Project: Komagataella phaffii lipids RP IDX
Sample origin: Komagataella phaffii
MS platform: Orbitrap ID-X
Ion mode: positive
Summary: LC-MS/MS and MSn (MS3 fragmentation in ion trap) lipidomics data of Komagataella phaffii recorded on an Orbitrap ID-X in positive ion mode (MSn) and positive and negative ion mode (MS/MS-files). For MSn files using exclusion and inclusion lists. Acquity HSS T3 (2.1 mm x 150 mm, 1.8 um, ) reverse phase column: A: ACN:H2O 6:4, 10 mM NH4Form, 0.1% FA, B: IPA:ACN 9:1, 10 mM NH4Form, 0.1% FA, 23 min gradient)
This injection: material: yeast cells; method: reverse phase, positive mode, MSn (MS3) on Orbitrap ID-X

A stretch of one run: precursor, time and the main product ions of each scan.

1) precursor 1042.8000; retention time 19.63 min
{"x": [362.8820,430.8850,498.4550,499.0531,566.8311,634.9080,702.8110,770.1820,770.8400,838.8430,860.7430,872.6510,906.7900,907.4010,974.7780,975.3770], "abundance": [6.8,18.5,5.1,16.3,28.4,26.4,81.8,5.9,100.0,74.0,4.1,6.8,74.3,4.8,31.2,5.1]}

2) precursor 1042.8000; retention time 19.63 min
{"x": [108.8873,145.8165,179.9036,197.0659,218.2414,226.9509,362.9266,430.9141,519.3842,560.7283,711.0294,747.9264,870.3211], "abundance": [17.8,15.6,20.2,18.7,22.6,100.0,85.9,81.8,22.7,23.2,23.8,25.5,23.0]}

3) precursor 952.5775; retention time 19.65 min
{"x": [329.0690,351.3400,373.0840,378.9980,477.0460,477.5301,487.5041,488.7130,498.8411,520.6140,523.1910,531.2890,576.3541,579.0171,611.3420,634.9110,680.8560,697.2350,719.7110,727.4800,743.4391,801.9070,816.9230,819.7320,831.5450,847.4780,850.2510,889.4800,889.8791,908.1550,917.1180,917.5920,917.8951,919.1780,935.6640,937.1980], "abundance": [10.3,6.1,9.0,6.7,13.8,15.4,7.6,5.6,13.4,5.5,6.7,8.6,5.5,7.1,6.2,7.5,5.7,7.4,9.5,20.1,5.6,6.1,15.0,8.9,50.7,6.2,11.6,5.3,9.3,7.1,6.5,28.6,6.7,7.3,100.0,5.5]}

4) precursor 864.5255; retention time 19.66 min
{"x": [309.2081,310.1790,311.1140,329.2170,373.3730,417.4300,430.8800,477.2600,491.3271,507.1780,595.6600,639.4480,699.5790,702.8510,743.5140,796.8240,803.6721,820.8021,829.5961,830.3160,846.6620,847.5550], "abundance": [5.2,4.6,4.3,18.0,8.4,4.8,7.0,18.3,4.3,4.7,4.2,14.8,7.2,9.1,80.2,8.5,6.6,6.3,17.2,5.8,4.9,100.0]}

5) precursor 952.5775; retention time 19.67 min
{"x": [133.0854,139.8578,150.0598,209.0005,212.0146,396.8771,482.0447,528.3976,537.1358,546.1789,568.9880,811.0090], "abundance": [69.0,68.4,62.8,81.2,69.1,97.1,78.7,83.4,81.3,81.7,78.8,100.0]}

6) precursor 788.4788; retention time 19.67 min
{"x": [429.2341,430.8760,441.1980,447.1461,447.7491,515.9380,551.3630,583.6160,584.0211,584.8550,600.3820,603.6230,651.8411,652.8320,665.5491,711.1890,719.8390,720.7640,727.6900,743.4781,770.7150,771.4600,772.1740], "abundance": [4.6,6.1,5.6,4.7,5.2,7.2,5.2,5.1,6.3,6.0,4.9,12.5,7.8,6.3,6.0,5.9,23.3,4.2,7.6,6.3,4.7,100.0,7.7]}

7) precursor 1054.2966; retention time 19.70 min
{"x": [149.0446,167.0550,221.0842,225.0427,239.0946,281.0515,285.0096,299.0616,341.0182,344.4004,355.0698,359.0285,415.0366,429.0887,505.8278,527.2121,567.7985], "abundance": [14.7,13.0,16.5,24.3,42.4,13.7,13.4,87.5,7.0,4.7,100.0,48.2,20.7,29.4,4.9,4.9,5.8]}

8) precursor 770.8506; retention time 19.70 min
{"x": [226.8090,362.9170,430.9130,498.9190,566.3950,566.8980,634.9200,702.8290,753.5731], "abundance": [6.2,27.0,55.6,70.7,4.3,56.6,100.0,60.9,8.4]}

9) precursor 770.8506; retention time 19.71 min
{"x": [158.9642,226.9513,294.9388,362.9265,430.9135,437.7982,703.9505,714.7908], "abundance": [8.6,100.0,10.4,34.4,9.7,4.7,4.6,4.6]}

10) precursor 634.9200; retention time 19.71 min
{"x": [90.9510,158.9090,159.5880,226.9210,227.6790], "abundance": [28.3,35.4,5.9,100.0,5.8]}

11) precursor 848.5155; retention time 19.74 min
{"x": [373.2021,522.0320,549.5760,611.2480,637.3420,663.4520,711.7590,712.4450,727.4891,727.9431,787.5900,830.7131,831.4930,831.8530], "abundance": [14.2,4.2,6.9,8.1,4.6,4.7,5.3,6.0,22.2,5.0,7.5,10.9,100.0,16.5]}

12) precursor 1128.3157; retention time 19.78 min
{"x": [130.8695,149.0446,167.0551,217.2094,221.0838,225.0424,239.0944,240.0959,281.0505,285.0088,299.0613,300.0613,341.0174,355.0695,356.0700,359.0281,360.0281,415.0366,418.9970,429.0884,430.0886,522.1194,540.8240,588.4631,820.8447,822.4348], "abundance": [5.2,12.3,13.8,6.0,21.0,43.9,76.3,12.9,11.5,8.2,82.0,24.7,8.0,100.0,46.4,79.8,36.7,14.9,7.4,26.7,15.9,7.3,7.3,7.5,7.5,9.1]}

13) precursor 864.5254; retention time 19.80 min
{"x": [326.9780,329.0110,329.3200,373.2730,456.9310,477.3230,521.2340,566.8810,699.3600,728.8600,741.2961,742.3301,743.4610,744.5891,769.5780,803.5430,806.4810,829.4871,834.8840,847.5781,848.2170], "abundance": [4.8,9.4,5.0,9.4,4.6,14.8,4.3,5.7,14.9,5.1,4.6,4.2,100.0,7.4,5.1,10.6,6.5,31.5,7.7,94.6,4.6]}

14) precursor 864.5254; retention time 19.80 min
{"x": [93.0657,105.0697,115.0903,131.8507,133.0855,136.9162,138.8944,139.1833,148.0531,150.0397,158.1349,312.8148,312.8365,352.2542,356.7222,513.0192,624.7628,745.9886], "abundance": [33.8,60.6,35.5,41.2,100.0,46.4,52.5,47.1,48.1,49.5,44.7,57.6,50.4,64.1,68.2,58.3,59.1,65.8]}

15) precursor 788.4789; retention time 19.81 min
{"x": [91.0831,92.8674,104.9287,105.1283,112.9757,120.9334,126.8795,147.0928,147.0997,147.1073,147.1149,147.1218,175.0774,226.9517,271.1404,483.3652,514.5011,785.3234], "abundance": [15.6,15.7,19.4,23.0,23.1,20.8,26.6,44.2,31.1,100.0,63.6,38.9,28.1,45.6,39.7,33.0,32.9,38.5]}

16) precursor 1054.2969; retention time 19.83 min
{"x": [108.8924,130.9070,149.0447,155.0147,167.0550,194.1302,220.7577,221.0841,225.0427,239.0947,240.0957,281.0509,285.0101,288.7602,299.0614,300.0613,312.1152,328.3250,344.9760,349.0662,355.0695,356.0706,359.0282,360.0288,380.9784,415.0355,416.0367,428.7875,429.0886,430.0894,460.1546,606.1736,723.4111,785.0074,827.5515], "abundance": [5.1,5.9,13.4,7.1,21.0,7.0,8.4,32.1,28.6,46.9,15.2,13.4,13.9,7.2,90.4,41.2,9.4,7.6,9.6,7.5,100.0,49.5,59.0,20.4,8.3,23.6,16.2,8.1,11.8,20.5,8.8,7.7,8.5,8.1,8.8]}

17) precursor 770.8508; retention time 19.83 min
{"x": [226.9640,362.8460,430.9250,498.4281,498.8881,566.9120,634.8950,635.5421,701.8920,702.9340], "abundance": [5.5,16.3,53.2,5.2,63.0,68.0,100.0,5.1,4.1,77.5]}

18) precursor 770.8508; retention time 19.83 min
{"x": [158.9641,223.7773,226.9514,294.9390,296.2913,357.4379,362.9262,383.1225,430.9142,479.2835,657.8774,766.0161], "abundance": [10.3,4.1,100.0,12.8,4.2,4.1,32.8,5.2,14.1,5.8,5.2,5.6]}

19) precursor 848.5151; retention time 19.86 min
{"x": [327.0780,373.2581,639.0781,674.3381,727.5150,787.5411,830.4800,831.5660], "abundance": [6.5,10.9,5.6,6.2,10.6,5.8,8.6,100.0]}

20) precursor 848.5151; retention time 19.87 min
{"x": [89.0594,98.1320,105.0696,110.9311,112.9412,121.0419,133.0859,152.1670,158.0824,177.1121,225.1273,353.1604,544.6944,576.2707,592.9034,726.9849,739.4669], "abundance": [74.8,30.6,73.1,40.1,41.5,35.2,78.5,47.8,48.5,60.2,100.0,60.0,57.4,60.4,61.3,67.3,60.8]}

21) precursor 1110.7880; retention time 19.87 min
{"x": [362.7610,430.9540,498.9130,566.9960,634.7740,702.8420,703.2340,770.8920,837.5220,838.2640,838.8100,871.7820,872.9041,905.9371,906.8450,940.2080,941.0290,974.7810,1009.0231,1042.8070,1066.6740,1077.3291,1088.3850], "abundance": [5.4,11.5,6.1,8.6,24.9,44.8,5.9,45.0,4.6,11.3,100.0,4.1,19.4,8.2,69.7,4.8,8.1,46.7,9.7,28.3,4.8,4.2,6.4]}

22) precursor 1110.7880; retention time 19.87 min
{"x": [119.0362,120.1336,226.9515,323.0052,346.0378,362.9260,430.9131,449.2976,608.3282,668.3102,668.8789], "abundance": [16.7,22.5,89.9,26.3,27.1,100.0,91.8,25.4,28.6,26.4,28.3]}

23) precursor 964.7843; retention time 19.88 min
{"x": [362.8180,421.0090,488.7600,556.6490,556.9680,566.8700,624.1891,624.8470,625.8171,646.7690,691.7720,692.8000,702.9790,760.7750,812.7070,828.4301,828.9100,862.7270,894.2220,896.2361,896.7590,906.8670,920.6570,941.2900,941.8540,946.7120,947.1370,947.5941,948.1330], "abundance": [7.2,10.3,10.3,8.2,15.0,15.0,5.1,34.7,4.1,5.0,6.8,99.6,10.4,100.0,4.2,6.5,63.8,5.7,4.1,5.3,35.6,4.4,4.1,4.3,5.7,5.0,8.2,5.4,8.2]}

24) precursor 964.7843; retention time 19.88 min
{"x": [129.0854,134.8346,140.8535,160.1784,226.9505,352.8964,399.0185,892.8011], "abundance": [36.9,42.3,35.5,40.2,80.7,100.0,52.0,50.7]}

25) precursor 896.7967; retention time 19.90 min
{"x": [420.9020,430.9240,488.9700,498.8311,556.9440,624.8880,692.8700,760.3411,760.8311,828.8091,874.2420,879.3741,879.9510], "abundance": [16.6,6.0,12.2,6.0,21.4,58.2,87.3,7.6,100.0,20.1,7.8,4.1,9.0]}

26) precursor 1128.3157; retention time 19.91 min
{"x": [114.0515,131.0947,149.0446,167.0550,183.9688,202.7766,216.1581,221.0839,222.0860,225.0426,239.0946,240.0943,256.1952,281.0508,285.0089,285.9837,295.1026,299.0612,300.0622,341.0185,355.0695,356.0699,359.0283,360.0283,373.0796,391.9693,415.0357,429.0886,430.0893,470.8570,733.8350,790.2280,948.0398,1051.5066,1083.8860], "abundance": [4.5,5.2,13.7,24.5,6.7,6.1,7.3,23.2,6.7,39.6,55.4,17.9,7.5,10.1,15.6,6.9,9.9,84.0,23.0,8.2,100.0,47.2,67.9,34.2,8.6,9.0,23.4,29.2,17.2,7.0,8.3,6.9,8.0,7.0,8.4]}

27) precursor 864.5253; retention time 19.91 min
{"x": [329.3040,353.3011,373.2680,417.3410,477.2840,583.5721,639.4610,699.4360,743.4700,744.7090,759.3530,785.3460,796.3850,819.5370,829.5030,847.5281,847.9470,848.2920,852.9840], "abundance": [11.4,6.1,5.1,5.4,13.0,4.0,11.7,16.2,100.0,5.1,4.3,6.2,4.5,5.5,28.8,89.6,4.5,6.2,5.0]}

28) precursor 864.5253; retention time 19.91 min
{"x": [105.0696,117.0438,133.0858,160.1940,165.1726,166.8616,168.2072,181.0634,199.0732,285.1234,317.9762], "abundance": [43.2,33.9,100.0,44.3,48.1,45.0,55.9,43.8,49.1,53.1,62.1]}

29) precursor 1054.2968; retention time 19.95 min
{"x": [149.0444,167.0552,192.8945,219.1047,221.0843,225.0428,239.0948,252.1401,266.7335,281.0516,283.0285,285.0099,299.0615,332.6656,355.0698,359.0284,378.2544,415.0364,418.9957,429.0886], "abundance": [9.8,21.0,4.5,5.1,21.1,23.0,54.5,5.9,5.8,13.1,5.8,11.5,75.5,6.0,100.0,45.6,5.3,26.1,6.5,27.7]}

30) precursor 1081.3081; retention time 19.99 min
{"x": [104.1353,113.9105,120.8820,231.0370,240.8778,247.8359,268.7390,392.1462,461.2767,635.6318,864.7180], "abundance": [37.9,44.0,47.3,76.3,62.9,76.4,70.3,67.0,73.3,100.0,88.0]}

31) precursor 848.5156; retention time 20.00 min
{"x": [89.0595,94.9867,108.9684,133.0855,192.7909,225.1277,372.2464,557.2914], "abundance": [62.4,35.4,42.0,100.0,59.7,98.0,67.5,79.9]}

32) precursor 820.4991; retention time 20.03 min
{"x": [329.1310,431.0011,477.3120,507.3401,548.8690,595.3730,595.9001,611.4861,655.3520,684.1470,684.7350,685.1060,699.4320,700.0110,700.4140,752.8630,785.3820,802.9320,803.4890,803.9690], "abundance": [11.1,5.6,6.5,4.1,4.3,19.3,6.5,4.0,4.7,5.8,10.5,6.9,74.4,4.8,5.8,11.6,29.4,5.0,100.0,6.1]}

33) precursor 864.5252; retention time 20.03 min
{"x": [329.1500,353.2541,357.2150,443.2610,445.1360,447.2800,477.2230,477.7810,524.6930,527.9531,549.2930,611.4620,617.6160,639.4130,702.8911,727.8431,728.7061,742.8290,743.2291,743.5330,744.0420,776.3390,778.2200,796.3600,803.4551,808.7480,812.4720,829.5110,840.0740,840.9531,841.8391,846.2480,846.6110,847.1210,847.6390,848.2980], "abundance": [14.7,10.2,6.0,6.7,6.0,9.2,19.9,5.3,4.9,5.8,7.4,11.5,5.0,26.5,4.9,6.6,6.7,5.7,6.6,90.9,8.1,6.3,7.5,5.5,7.8,5.7,4.9,30.0,4.6,5.6,9.8,6.2,5.1,31.3,100.0,8.2]}

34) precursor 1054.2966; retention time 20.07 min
{"x": [149.0443,167.0549,181.9616,221.0839,225.0422,239.0944,275.1645,277.8553,281.0502,285.0088,295.1028,299.0612,341.0193,344.9754,355.0695,359.0279,373.0811,415.0363,418.9936,429.0875,547.7764,780.2157], "abundance": [7.3,18.8,5.0,12.6,20.0,48.7,4.8,4.9,12.8,11.8,6.5,72.4,4.9,5.4,100.0,40.0,5.4,18.0,5.6,23.9,6.0,6.0]}

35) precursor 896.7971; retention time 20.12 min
{"x": [420.9620,488.7591,489.8900,556.7180,557.0220,624.8270,625.3530,692.7770,693.3620,750.7540,759.9401,760.8831,828.8680,873.2820,879.5811,880.1310], "abundance": [10.7,18.2,4.2,12.1,7.9,60.1,6.2,76.9,4.4,4.1,7.6,100.0,47.2,5.1,9.6,4.2]}

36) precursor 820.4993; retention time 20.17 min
{"x": [283.0540,345.1480,354.8430,399.3200,420.9061,459.2770,463.3740,477.1900,477.5290,486.9630,521.3920,523.3750,533.5370,548.8400,549.7960,551.3680,595.2170,595.5950,609.4481,616.8340,666.7770,683.9731,684.7921,697.5060,699.3790,699.7361,750.9210,752.7410,760.4550,762.7220,785.5170,803.1631,803.5330,803.9990,804.6141,811.9580], "abundance": [6.2,4.6,6.5,4.8,4.3,4.1,5.4,7.7,12.6,4.6,5.5,5.8,4.2,11.1,6.6,4.1,17.8,7.1,5.6,15.8,4.3,14.3,25.6,7.3,89.1,5.9,4.7,23.1,5.2,5.3,41.0,22.3,100.0,14.7,8.4,11.3]}

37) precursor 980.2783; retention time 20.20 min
{"x": [98.0694,100.9419,109.9513,123.8474,126.1588,127.9244,149.0446,167.0550,169.9724,184.8572,221.0843,225.0423,239.0946,281.0504,285.0094,295.1035,299.0614,336.1960,341.0180,344.9762,355.0695,359.0279,415.0355,429.0881,436.7601,651.5566], "abundance": [4.6,4.1,6.0,6.2,5.1,4.9,18.2,23.8,6.8,7.1,18.8,25.4,53.8,21.4,11.4,10.7,99.0,8.9,11.1,12.9,65.2,100.0,23.1,46.9,8.2,8.4]}

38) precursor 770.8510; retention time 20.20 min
{"x": [226.9530,362.8620,430.8680,498.8530,566.8530,634.8441,635.2451,702.8331], "abundance": [8.2,13.1,52.5,67.9,66.1,100.0,14.5,71.8]}

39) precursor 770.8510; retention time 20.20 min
{"x": [158.9640,226.9514,294.9389,362.9265,430.9130,475.9850], "abundance": [7.3,100.0,15.3,31.9,7.3,4.8]}

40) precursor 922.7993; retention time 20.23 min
{"x": [371.0981,378.9321,382.4221,403.2860,430.7250,446.8120,447.4380,498.8551,514.8500,551.4200,553.9520,566.8470,582.7510,583.1830,634.8220,649.7490,650.7311,651.0521,658.9410,678.3390,702.6871,718.8240,770.7600,786.3070,786.7971,787.7090,790.0461,791.0020,845.3460,851.8130,854.7550,855.2740,877.9770,901.3110,905.3990,913.6480], "abundance": [8.4,14.9,6.7,4.7,13.3,25.1,5.6,11.2,29.5,5.1,8.3,11.1,8.8,12.8,6.1,5.6,54.8,17.1,5.3,5.2,13.7,56.7,10.7,7.7,100.0,5.8,14.9,26.6,6.5,4.8,41.7,6.5,7.8,5.5,18.6,6.5]}
